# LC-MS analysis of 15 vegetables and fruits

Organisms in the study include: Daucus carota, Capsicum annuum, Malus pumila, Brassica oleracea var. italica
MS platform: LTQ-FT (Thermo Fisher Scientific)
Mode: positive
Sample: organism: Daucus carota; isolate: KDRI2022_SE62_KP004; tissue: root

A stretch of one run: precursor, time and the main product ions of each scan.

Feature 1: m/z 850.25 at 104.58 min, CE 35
{(248.85,221) (395.31,613) (417.48,239) (419.11,244) (435.12,287) (445.15,264) (511.34,375) (561.27,229) (570.19,209) (585.43,209) (635.40,221) (636.33,335) (659.84,224) (707.66,294) (730.73,685) (733.74,527) (759.41,351) (774.29,221) (775.12,240) (782.42,261) (789.36,497) (791.56,336) (796.37,364) (800.24,529) (803.68,275) (817.96,212) (831.83,1000) (833.35,243)}

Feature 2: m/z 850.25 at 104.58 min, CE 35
{(298.62,312) (325.16,234) (377.22,355) (446.48,194) (502.81,214) (504.16,204) (533.49,333) (555.36,219) (577.08,437) (591.62,214) (614.64,284) (621.35,273) (676.05,273) (700.87,415) (719.20,496) (720.07,248) (748.40,389) (765.59,329) (769.54,268) (777.14,301) (781.94,196) (783.57,1000) (787.60,342) (801.44,213) (802.63,297) (815.25,218) (832.70,888) (833.37,752)}

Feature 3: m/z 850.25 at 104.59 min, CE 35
{(295.16,278) (475.63,262) (498.65,249) (505.50,199) (573.81,219) (576.36,253) (577.49,205) (585.29,234) (601.36,403) (607.16,199) (616.45,215) (628.24,239) (675.65,239) (706.05,342) (708.84,214) (726.84,220) (751.97,351) (763.41,320) (783.52,366) (784.63,1000) (791.57,263) (794.83,276) (802.60,277) (805.34,226) (815.53,220) (833.52,519) (834.38,360) (835.09,317)}

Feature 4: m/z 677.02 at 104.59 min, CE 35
{(239.90,121) (255.22,87) (280.21,80) (281.23,115) (327.05,92) (349.15,102) (380.97,83) (411.49,101) (413.54,83) (446.75,117) (449.76,81) (466.81,77) (503.79,79) (506.74,92) (513.21,80) (559.80,91) (574.27,93) (591.92,130) (595.95,108) (613.81,124) (616.58,106) (618.08,118) (623.94,176) (627.10,104) (632.70,150) (640.36,208) (658.45,747) (659.52,1000)}

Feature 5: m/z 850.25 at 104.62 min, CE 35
{(268.99,281) (340.87,242) (353.08,179) (355.05,549) (397.64,228) (446.07,271) (491.54,198) (505.34,541) (527.18,281) (553.41,190) (577.32,323) (587.48,177) (589.31,318) (608.19,237) (636.43,508) (647.20,247) (652.74,312) (657.62,247) (730.67,407) (775.48,822) (787.72,352) (800.69,692) (805.29,543) (806.39,264) (816.56,246) (818.68,353) (831.49,1000) (832.51,535)}

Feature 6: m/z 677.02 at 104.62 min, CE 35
{(235.33,134) (273.14,135) (283.35,130) (297.28,150) (301.03,130) (307.17,110) (316.37,119) (369.37,126) (399.73,157) (404.29,182) (417.60,112) (440.46,140) (447.41,114) (479.84,143) (532.20,121) (575.52,208) (581.22,150) (589.39,168) (590.07,195) (591.42,141) (609.40,128) (615.87,148) (618.66,121) (631.61,274) (641.05,309) (645.53,497) (658.43,1000) (659.47,280)}

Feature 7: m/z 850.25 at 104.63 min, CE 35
{(355.12,285) (356.27,214) (370.43,297) (475.49,369) (516.30,196) (554.43,251) (559.53,281) (567.70,229) (625.71,223) (704.40,307) (707.39,272) (721.57,227) (729.57,204) (737.43,301) (747.27,264) (751.36,258) (769.72,464) (773.62,237) (783.43,401) (787.58,237) (791.05,204) (797.44,306) (801.40,695) (814.62,473) (815.38,267) (819.53,446) (832.47,1000) (833.45,423)}

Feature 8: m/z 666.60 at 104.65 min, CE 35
{(251.27,214) (283.26,146) (298.99,147) (309.34,162) (313.05,167) (337.29,157) (351.03,151) (385.25,160) (423.27,156) (437.22,330) (493.44,148) (519.39,335) (535.42,233) (563.68,151) (576.20,150) (579.40,175) (600.41,290) (604.60,148) (605.45,181) (613.25,140) (618.38,210) (631.19,146) (632.22,169) (633.17,148) (635.40,228) (636.35,409) (648.79,1000) (649.55,736)}

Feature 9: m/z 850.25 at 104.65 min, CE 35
{(355.28,442) (357.19,616) (396.41,298) (416.00,247) (501.36,367) (504.79,353) (506.23,489) (510.46,320) (531.30,439) (558.76,477) (645.55,302) (671.42,274) (676.63,488) (683.16,404) (704.61,451) (721.45,246) (735.38,309) (751.64,604) (756.47,271) (766.46,740) (777.54,400) (791.54,291) (806.70,302) (814.04,303) (816.21,474) (819.62,297) (833.40,1000) (834.42,966)}

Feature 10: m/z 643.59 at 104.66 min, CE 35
{(226.89,23) (240.30,24) (267.13,28) (283.27,20) (308.45,96) (335.29,1000) (336.32,208) (337.14,33) (355.01,27) (364.93,27) (370.38,21) (371.66,27) (375.30,24) (397.32,25) (409.25,31) (411.04,34) (431.83,23) (497.01,20) (555.14,30) (558.15,30) (569.06,49) (576.25,55) (585.53,79) (594.20,25) (597.93,27) (599.33,78) (611.19,30) (625.33,143)}

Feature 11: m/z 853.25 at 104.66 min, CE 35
{(324.57,415) (381.22,409) (429.77,559) (564.38,432) (575.47,310) (607.27,408) (645.75,358) (647.31,370) (657.22,790) (659.20,345) (701.43,483) (727.62,421) (734.38,473) (738.70,445) (751.31,337) (777.62,461) (785.44,1000) (789.64,444) (793.50,501) (795.81,497) (796.61,299) (803.43,721) (806.11,709) (834.52,623) (835.27,437) (836.04,370) (853.00,431) (853.64,775)}

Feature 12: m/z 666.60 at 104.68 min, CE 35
{(195.31,122) (283.20,147) (311.28,66) (388.29,141) (405.32,123) (460.41,64) (467.19,111) (508.41,112) (534.50,64) (548.66,70) (558.26,107) (563.71,89) (575.33,86) (599.44,331) (603.48,222) (606.51,114) (608.22,169) (612.22,92) (616.78,84) (617.40,332) (618.03,78) (631.03,124) (634.46,121) (635.48,424) (647.81,127) (648.59,1000) (649.68,264) (666.78,89)}

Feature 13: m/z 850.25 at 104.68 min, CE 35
{(281.04,674) (343.26,469) (375.44,646) (401.33,758) (449.33,680) (489.29,594) (513.36,612) (521.47,411) (543.07,479) (567.34,592) (577.51,566) (662.71,385) (670.90,855) (721.59,501) (754.28,613) (757.96,475) (766.81,468) (770.89,557) (774.60,615) (779.56,738) (789.57,427) (798.02,865) (802.07,962) (804.14,549) (805.49,411) (817.00,478) (821.60,377) (834.00,1000)}

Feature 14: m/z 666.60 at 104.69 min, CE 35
{(283.33,428) (309.46,291) (310.42,298) (326.90,175) (347.74,225) (354.45,272) (403.39,215) (405.39,166) (419.17,362) (429.21,525) (435.49,289) (507.30,220) (544.42,165) (553.43,192) (578.27,219) (579.08,169) (600.19,218) (604.53,175) (607.54,190) (609.54,171) (616.80,161) (618.27,1000) (621.46,385) (635.68,486) (636.45,156) (639.50,268) (648.88,426) (649.57,885)}

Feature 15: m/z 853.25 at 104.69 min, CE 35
{(261.12,319) (311.32,318) (357.12,488) (419.02,318) (425.35,246) (463.58,348) (531.35,445) (535.66,294) (548.69,264) (560.47,366) (563.60,270) (575.54,485) (607.66,502) (621.37,450) (658.58,318) (669.39,396) (673.48,265) (699.75,278) (705.45,305) (727.81,557) (739.32,249) (753.42,265) (789.15,479) (795.64,260) (807.72,503) (817.83,359) (820.20,247) (834.59,1000)}

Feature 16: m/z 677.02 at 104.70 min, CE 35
{(223.01,206) (247.91,187) (283.33,156) (297.11,166) (317.46,271) (327.51,189) (396.52,186) (414.40,170) (445.43,222) (462.10,207) (505.40,161) (529.44,193) (547.31,310) (558.19,347) (584.29,352) (589.44,284) (609.31,283) (614.66,195) (616.54,193) (617.58,217) (626.43,168) (627.43,238) (631.51,359) (640.48,415) (641.31,309) (645.44,272) (658.39,1000) (659.44,670)}

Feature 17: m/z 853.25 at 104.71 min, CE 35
{(297.33,301) (331.43,300) (357.19,213) (431.10,219) (451.14,319) (495.41,363) (515.14,295) (517.31,284) (526.56,249) (534.98,208) (556.36,285) (657.47,679) (671.27,277) (691.45,315) (723.38,563) (725.79,330) (753.89,243) (762.49,263) (765.09,269) (767.49,547) (779.22,452) (785.54,515) (789.35,504) (795.78,240) (803.55,339) (806.33,447) (835.53,930) (853.63,1000)}

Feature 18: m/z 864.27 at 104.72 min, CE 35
{(248.97,159) (250.95,87) (267.10,310) (281.06,691) (325.01,239) (327.07,88) (340.99,292) (343.19,89) (349.39,91) (355.12,1000) (370.94,421) (415.13,178) (423.39,92) (428.98,489) (445.05,329) (450.39,80) (488.16,71) (519.31,80) (637.56,82) (653.41,83) (731.41,126) (785.39,75) (805.95,77) (814.64,130) (819.98,120) (832.65,142) (845.72,258) (846.57,96)}

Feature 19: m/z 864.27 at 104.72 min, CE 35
{(250.91,189) (267.02,424) (281.04,323) (299.01,111) (342.03,256) (343.19,149) (355.04,1000) (356.12,423) (357.07,700) (360.28,110) (371.08,258) (371.99,432) (429.96,163) (431.21,107) (445.06,283) (445.92,118) (446.88,268) (503.81,315) (651.60,134) (749.46,167) (776.46,127) (788.01,111) (792.07,259) (798.54,177) (805.69,337) (816.90,405) (823.08,139) (847.65,301)}

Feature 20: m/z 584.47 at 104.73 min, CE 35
{(220.95,22) (264.99,24) (285.12,27) (308.99,29) (328.88,42) (371.26,74) (377.10,16) (405.84,20) (411.38,16) (475.56,12) (477.10,19) (479.08,21) (493.30,13) (497.34,11) (503.31,32) (517.22,47) (521.00,14) (523.36,19) (524.27,15) (531.44,13) (534.21,13) (535.17,97) (538.90,43) (548.75,15) (552.76,17) (553.48,15) (566.52,161) (567.31,1000)}

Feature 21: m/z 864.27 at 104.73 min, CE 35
{(250.74,92) (267.01,165) (268.09,111) (281.09,561) (298.02,117) (324.98,138) (341.08,260) (342.19,97) (354.96,1000) (356.08,525) (371.04,489) (429.23,211) (445.03,130) (445.82,247) (503.17,140) (518.71,123) (520.93,86) (547.17,101) (650.61,94) (662.84,91) (760.41,87) (783.27,168) (801.46,98) (804.56,106) (805.54,174) (815.21,95) (829.45,179) (846.43,129)}

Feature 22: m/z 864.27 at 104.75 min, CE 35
{(264.81,89) (266.94,217) (280.98,271) (296.47,57) (297.35,55) (298.90,79) (325.12,122) (327.24,55) (341.03,117) (355.13,1000) (358.90,48) (371.05,319) (429.01,365) (441.27,54) (445.00,239) (447.46,55) (502.97,95) (518.86,92) (646.54,45) (656.83,64) (676.05,50) (689.97,78) (758.24,65) (790.46,47) (803.46,103) (814.63,159) (817.68,81) (845.54,188)}

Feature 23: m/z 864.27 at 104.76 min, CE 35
{(250.89,122) (267.01,354) (281.30,290) (282.22,165) (298.01,85) (324.24,114) (324.96,106) (327.10,102) (327.91,91) (340.97,263) (342.03,190) (355.08,1000) (356.07,357) (365.89,94) (371.12,357) (372.09,87) (428.99,380) (430.04,97) (444.82,328) (445.94,122) (491.93,105) (502.90,116) (504.18,76) (797.53,199) (814.52,112) (815.52,182) (846.84,106) (847.50,111)}

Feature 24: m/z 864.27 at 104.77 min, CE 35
{(266.87,248) (281.11,493) (282.16,171) (283.12,191) (297.88,180) (325.14,241) (327.10,275) (341.18,457) (355.07,1000) (356.02,732) (357.06,579) (370.83,328) (373.00,197) (428.90,222) (430.04,179) (430.99,172) (444.86,201) (445.97,286) (446.88,259) (503.14,245) (504.68,148) (518.88,161) (519.68,147) (575.74,142) (791.22,135) (816.52,204) (819.65,138) (847.79,221)}

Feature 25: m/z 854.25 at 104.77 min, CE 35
{(287.25,568) (291.34,512) (357.25,1000) (358.33,644) (372.93,607) (409.51,462) (475.14,570) (505.04,427) (557.36,451) (558.94,673) (564.89,485) (573.54,491) (579.48,626) (602.56,871) (649.32,506) (657.46,540) (659.27,428) (703.78,475) (705.39,606) (719.14,764) (730.08,575) (747.61,535) (768.62,627) (789.47,862) (817.74,627) (834.90,468) (835.55,842) (836.53,496)}

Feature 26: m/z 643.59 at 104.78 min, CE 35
{(237.29,77) (270.94,118) (327.38,97) (334.73,82) (335.44,1000) (336.44,887) (337.48,146) (365.49,80) (373.28,66) (379.39,145) (381.30,87) (401.51,156) (410.41,67) (445.71,89) (475.34,101) (485.11,124) (505.30,67) (562.86,71) (570.50,84) (595.02,98) (598.70,129) (600.59,145) (608.51,137) (609.35,237) (611.74,73) (612.46,113) (626.46,314) (627.27,203)}

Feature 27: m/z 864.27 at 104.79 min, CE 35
{(250.98,137) (265.13,62) (266.91,326) (281.08,582) (296.96,47) (298.27,68) (308.03,75) (325.04,153) (327.24,37) (341.09,171) (353.35,58) (355.13,1000) (365.55,35) (370.94,319) (390.80,36) (429.00,216) (445.04,382) (502.50,52) (503.21,114) (519.01,140) (552.40,36) (796.35,90) (803.04,64) (814.13,63) (814.76,105) (845.52,88) (846.38,46) (847.43,37)}

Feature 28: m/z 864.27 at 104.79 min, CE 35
{(250.94,108) (265.08,72) (267.03,518) (268.08,81) (281.07,433) (282.10,177) (324.96,87) (341.09,460) (355.04,1000) (356.05,374) (370.34,62) (370.96,217) (415.29,114) (428.96,380) (429.93,89) (444.94,399) (445.82,163) (502.74,168) (503.85,49) (625.51,52) (630.23,51) (659.57,67) (769.61,64) (804.74,56) (815.01,82) (815.87,71) (847.00,87) (847.75,148)}

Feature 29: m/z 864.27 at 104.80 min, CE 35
{(266.91,313) (281.06,491) (282.07,312) (283.15,204) (325.00,432) (341.01,384) (342.03,248) (343.12,138) (355.04,1000) (356.08,782) (357.08,724) (371.04,397) (373.07,398) (429.16,220) (430.03,136) (430.86,216) (444.80,230) (445.89,155) (503.02,227) (504.85,276) (717.27,143) (741.35,220) (763.81,209) (807.74,150) (816.60,163) (819.64,137) (847.50,190) (848.12,159)}

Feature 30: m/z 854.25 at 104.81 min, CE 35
{(287.15,182) (358.91,340) (423.52,201) (429.97,193) (453.43,246) (460.83,354) (506.65,358) (508.46,265) (523.77,189) (583.27,464) (609.08,386) (616.04,222) (653.83,389) (664.15,193) (689.65,285) (707.47,193) (723.22,326) (724.80,193) (725.64,221) (766.04,328) (786.36,543) (788.64,465) (807.65,375) (818.79,426) (822.13,215) (835.55,1000) (836.53,271) (853.86,815)}

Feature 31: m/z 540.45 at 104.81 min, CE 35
{(210.31,14) (212.12,14) (270.15,39) (282.30,48) (283.29,17) (288.21,48) (327.17,41) (329.05,51) (435.26,16) (479.10,16) (482.39,15) (491.22,12) (509.41,65) (522.59,188) (523.33,1000)}

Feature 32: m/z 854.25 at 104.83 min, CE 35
{(251.31,308) (282.23,464) (324.89,364) (445.22,334) (496.52,381) (499.10,310) (501.42,316) (550.82,523) (565.56,640) (570.98,307) (584.02,372) (591.96,723) (607.32,444) (610.16,366) (633.56,345) (639.32,480) (649.63,415) (686.98,308) (699.54,927) (765.65,1000) (790.35,477) (800.49,755) (801.60,320) (807.85,326) (809.26,318) (811.66,337) (822.56,298) (835.14,370)}

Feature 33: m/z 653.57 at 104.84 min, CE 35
{(201.03,279) (205.03,177) (215.03,214) (218.88,93) (229.22,211) (257.00,115) (331.13,90) (333.37,194) (341.34,152) (351.13,174) (355.22,119) (369.30,171) (373.08,129) (383.27,1000) (389.44,168) (401.21,258) (433.33,176) (508.76,81) (521.37,117) (579.21,103) (593.56,90) (603.21,124) (604.28,106) (617.50,111) (623.12,151) (634.70,292) (635.52,625) (636.33,101)}

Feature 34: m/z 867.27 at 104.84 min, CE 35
{(250.97,415) (266.85,914) (281.12,627) (283.07,746) (298.69,449) (341.00,313) (342.05,620) (343.01,421) (355.29,891) (356.07,931) (356.95,1000) (358.83,292) (370.89,544) (372.98,821) (428.94,346) (429.79,297) (431.91,439) (445.00,338) (447.35,359) (503.90,358) (627.62,354) (749.19,312) (781.61,328) (799.79,314) (816.89,409) (817.78,563) (835.35,547) (848.87,344)}

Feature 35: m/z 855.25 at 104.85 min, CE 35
{(253.61,349) (287.19,265) (420.45,244) (441.09,277) (461.52,322) (561.50,333) (567.98,271) (579.50,260) (582.21,281) (595.31,259) (617.60,327) (675.92,242) (685.21,250) (706.36,310) (724.33,282) (732.71,293) (759.50,422) (766.51,500) (767.48,265) (791.15,332) (796.97,231) (805.53,513) (810.88,237) (811.87,293) (818.73,239) (821.23,465) (836.44,1000) (837.49,602)}

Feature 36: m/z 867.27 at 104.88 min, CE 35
{(251.06,207) (267.01,277) (268.08,171) (269.16,341) (281.01,450) (282.11,310) (283.11,601) (325.98,234) (327.08,268) (340.05,171) (341.06,202) (343.12,227) (355.13,744) (355.97,397) (357.03,1000) (358.15,173) (363.22,157) (370.90,169) (372.10,256) (373.07,195) (429.50,273) (444.73,157) (445.79,309) (446.87,156) (504.13,198) (816.90,281) (848.94,326) (849.81,203)}

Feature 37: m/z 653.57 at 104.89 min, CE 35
{(201.06,154) (215.08,272) (219.05,106) (229.21,123) (233.04,158) (331.18,102) (333.27,221) (341.04,118) (345.26,153) (351.14,138) (355.16,132) (359.14,121) (368.90,105) (371.24,146) (372.92,125) (383.30,1000) (389.22,238) (401.14,246) (406.73,307) (505.40,123) (574.86,98) (579.15,113) (595.33,143) (607.36,171) (622.13,161) (634.87,280) (635.59,357) (636.53,120)}

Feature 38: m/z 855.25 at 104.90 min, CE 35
{(283.20,311) (319.69,247) (351.03,622) (358.30,290) (375.59,285) (493.38,381) (514.33,755) (529.09,299) (535.09,496) (543.84,377) (643.72,312) (651.09,349) (664.08,249) (668.55,329) (691.92,273) (709.77,422) (741.45,231) (745.47,296) (753.61,472) (765.13,279) (774.75,250) (783.40,249) (790.53,323) (804.92,709) (813.23,290) (836.56,1000) (837.53,741) (855.58,268)}

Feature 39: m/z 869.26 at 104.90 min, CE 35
{(267.41,434) (297.05,496) (343.01,365) (356.99,623) (358.88,1000) (407.43,411) (435.16,399) (437.32,409) (454.11,426) (517.38,373) (575.35,348) (588.61,434) (593.46,408) (637.20,521) (638.53,365) (644.54,776) (655.30,373) (734.47,624) (753.25,344) (755.29,546) (769.52,528) (799.99,389) (806.86,348) (810.40,365) (811.58,373) (828.83,499) (852.79,716) (853.48,374)}

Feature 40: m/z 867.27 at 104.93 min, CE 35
{(250.98,164) (253.20,223) (266.85,347) (267.99,210) (269.02,243) (281.08,395) (281.99,602) (283.11,336) (285.04,144) (341.88,178) (343.04,180) (355.01,1000) (356.17,728) (357.10,681) (370.83,541) (372.03,512) (372.95,419) (374.00,184) (429.02,293) (430.04,283) (431.01,273) (444.97,215) (447.12,649) (502.91,200) (621.29,199) (745.59,144) (817.21,593) (848.71,208)}

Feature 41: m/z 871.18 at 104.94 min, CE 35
{(255.34,407) (269.15,338) (283.17,499) (327.93,365) (341.25,515) (342.96,463) (358.23,373) (369.44,643) (371.75,555) (373.17,339) (517.33,311) (524.00,344) (525.68,543) (567.44,372) (570.34,667) (630.18,894) (640.12,515) (653.50,324) (740.10,762) (763.30,708) (782.61,673) (783.40,782) (803.61,305) (812.86,774) (824.66,430) (836.56,699) (852.82,774) (853.92,1000)}

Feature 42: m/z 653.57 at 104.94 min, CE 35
{(200.99,284) (204.97,139) (214.95,241) (283.23,116) (284.95,135) (287.18,148) (323.32,229) (333.26,275) (341.12,144) (350.86,196) (355.24,382) (369.34,201) (371.22,188) (373.21,177) (383.35,1000) (389.15,316) (401.05,250) (418.68,166) (507.03,119) (537.44,217) (576.11,141) (579.29,286) (590.32,166) (604.35,243) (607.30,188) (622.31,204) (634.66,232) (635.50,808)}

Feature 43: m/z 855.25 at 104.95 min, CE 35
{(359.05,245) (410.43,232) (413.12,302) (503.61,219) (515.46,670) (585.48,258) (587.92,324) (606.65,354) (643.38,245) (649.14,228) (650.27,213) (693.48,219) (715.38,251) (733.45,503) (741.55,270) (751.43,551) (759.30,199) (762.86,207) (766.85,284) (770.45,591) (773.43,296) (775.31,219) (787.36,821) (797.69,502) (805.43,469) (821.43,1000) (837.21,870) (855.01,547)}

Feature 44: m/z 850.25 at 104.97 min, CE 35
{(249.14,192) (355.15,1000) (365.39,139) (392.40,157) (428.92,308) (444.70,333) (478.48,114) (495.54,151) (502.73,194) (518.71,254) (591.24,129) (603.70,170) (636.16,174) (647.59,114) (654.35,190) (655.42,133) (691.49,276) (718.34,187) (725.39,146) (759.26,161) (761.54,208) (791.74,165) (800.46,210) (801.46,133) (814.04,384) (814.85,297) (831.64,233) (832.55,136)}

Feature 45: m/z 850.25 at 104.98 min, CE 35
{(271.06,160) (281.00,195) (296.85,156) (299.02,162) (325.10,162) (355.24,174) (371.36,297) (385.35,162) (438.42,144) (446.15,178) (463.38,171) (503.04,182) (509.46,221) (519.67,150) (548.99,147) (556.37,145) (621.05,233) (675.51,233) (714.67,169) (724.57,430) (737.81,190) (777.24,161) (783.33,148) (789.25,198) (799.76,240) (812.91,246) (815.74,542) (832.87,1000)}

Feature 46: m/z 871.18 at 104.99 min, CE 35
{(267.89,217) (283.62,316) (344.98,373) (354.78,299) (359.06,267) (375.20,330) (376.03,558) (379.47,202) (437.26,354) (449.09,195) (488.14,193) (505.98,238) (524.27,298) (537.02,202) (599.49,444) (625.69,192) (689.73,226) (714.79,399) (716.84,338) (755.01,257) (755.69,209) (758.07,215) (782.77,562) (811.16,478) (813.67,622) (837.53,257) (852.49,500) (853.17,1000)}

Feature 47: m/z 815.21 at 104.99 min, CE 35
{(313.20,530) (337.42,424) (439.36,280) (443.07,376) (445.18,287) (447.76,555) (479.42,295) (519.12,1000) (520.56,288) (547.02,304) (565.25,626) (571.01,287) (573.63,320) (599.63,287) (639.44,480) (655.45,507) (682.39,674) (700.94,728) (729.49,650) (739.36,290) (746.48,346) (747.72,396) (755.05,322) (756.05,372) (757.36,457) (771.46,422) (796.54,364) (797.65,935)}

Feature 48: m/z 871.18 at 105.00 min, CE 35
{(283.22,311) (289.29,244) (309.00,183) (403.05,213) (445.61,214) (449.25,210) (460.15,265) (471.01,168) (494.47,203) (602.65,168) (639.59,198) (655.40,193) (663.41,264) (681.01,201) (685.44,183) (694.74,235) (715.96,514) (718.69,163) (721.17,231) (729.48,234) (730.77,305) (803.71,183) (811.73,1000) (814.60,266) (825.64,163) (837.75,267) (853.63,677) (855.04,310)}

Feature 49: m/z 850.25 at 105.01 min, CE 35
{(251.18,80) (267.15,140) (280.94,959) (296.83,48) (325.12,42) (341.08,359) (355.06,670) (370.89,117) (429.01,338) (444.91,98) (518.80,75) (677.58,190) (729.66,182) (775.43,100) (789.93,61) (814.29,1000) (815.06,327)}

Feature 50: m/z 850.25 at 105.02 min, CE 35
{(268.90,279) (280.74,405) (282.15,85) (325.08,428) (341.15,428) (342.14,95) (355.44,1000) (356.09,943) (370.71,95) (429.25,127) (441.51,543) (445.77,243) (502.99,447) (503.62,127) (577.40,664) (791.56,74) (814.58,253) (815.77,574) (832.04,696) (833.62,307) (834.60,708)}

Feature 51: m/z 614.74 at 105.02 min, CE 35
{(256.96,391) (266.92,78) (282.70,207) (307.23,488) (321.03,93) (326.34,423) (330.04,238) (336.97,215) (356.08,437) (357.11,979) (358.02,62) (359.05,1000) (372.79,139) (415.30,314) (418.97,71) (444.82,100) (509.22,268) (554.45,85) (565.30,299) (596.83,253)}
